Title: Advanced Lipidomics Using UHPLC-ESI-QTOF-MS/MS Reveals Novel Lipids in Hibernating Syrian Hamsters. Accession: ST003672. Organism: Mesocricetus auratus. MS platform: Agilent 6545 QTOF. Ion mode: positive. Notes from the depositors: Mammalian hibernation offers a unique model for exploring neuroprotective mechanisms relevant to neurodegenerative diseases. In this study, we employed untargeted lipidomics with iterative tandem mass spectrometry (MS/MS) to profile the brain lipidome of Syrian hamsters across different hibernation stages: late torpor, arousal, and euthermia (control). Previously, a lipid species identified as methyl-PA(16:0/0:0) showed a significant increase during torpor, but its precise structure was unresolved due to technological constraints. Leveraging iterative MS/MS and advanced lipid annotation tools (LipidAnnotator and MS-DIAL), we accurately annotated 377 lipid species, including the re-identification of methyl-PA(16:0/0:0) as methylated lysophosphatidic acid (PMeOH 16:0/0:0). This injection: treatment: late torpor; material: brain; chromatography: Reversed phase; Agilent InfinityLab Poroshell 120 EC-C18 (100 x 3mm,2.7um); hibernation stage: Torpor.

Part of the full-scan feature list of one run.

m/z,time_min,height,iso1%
484.412,12.95,7.8e2,-
374.327,12.95,6.5e2,-
813.011,12.95,5.9e2,-
361.223,12.95,5.5e2,-
785.677,12.95,5.1e2,-
874.650,12.95,4.9e2,-
738.743,12.96,2.6e3,52
962.910,12.96,1.7e3,71
465.332,12.96,6.2e2,-
782.770,12.98,2.4e3,53
831.718,12.98,1.8e3,62
746.699,12.98,8.8e2,-
389.259,12.98,8.5e2,-
726.660,12.98,8.5e2,-
167.964,12.98,8.2e2,-
790.692,12.98,7.7e2,-
822.764,12.98,7.1e2,-
251.183,12.98,5.5e2,-
523.431,12.98,5.2e2,-
300.289,12.98,4.9e2,-
150.127,12.98,4.9e2,-
1424.388,13.00,2.1e3,129
907.808,13.00,1.8e3,-
724.720,13.00,1.3e3,53
624.624,13.00,1.1e3,-
333.299,13.01,6.2e2,-
1006.955,13.01,6.2e2,-
187.031,13.01,6.0e2,-
443.013,13.01,5.4e2,-
679.671,13.03,2.8e3,63
876.860,13.03,1.4e3,-
752.675,13.03,8.1e2,-
436.384,13.03,6.9e2,-
329.018,13.03,5.2e2,-
296.295,13.03,5.2e2,-
1405.446,13.05,1.0e3,124
283.011,13.05,7.6e2,-
935.777,13.05,7.2e2,-
858.732,13.05,6.0e2,-
639.002,13.05,5.4e2,-
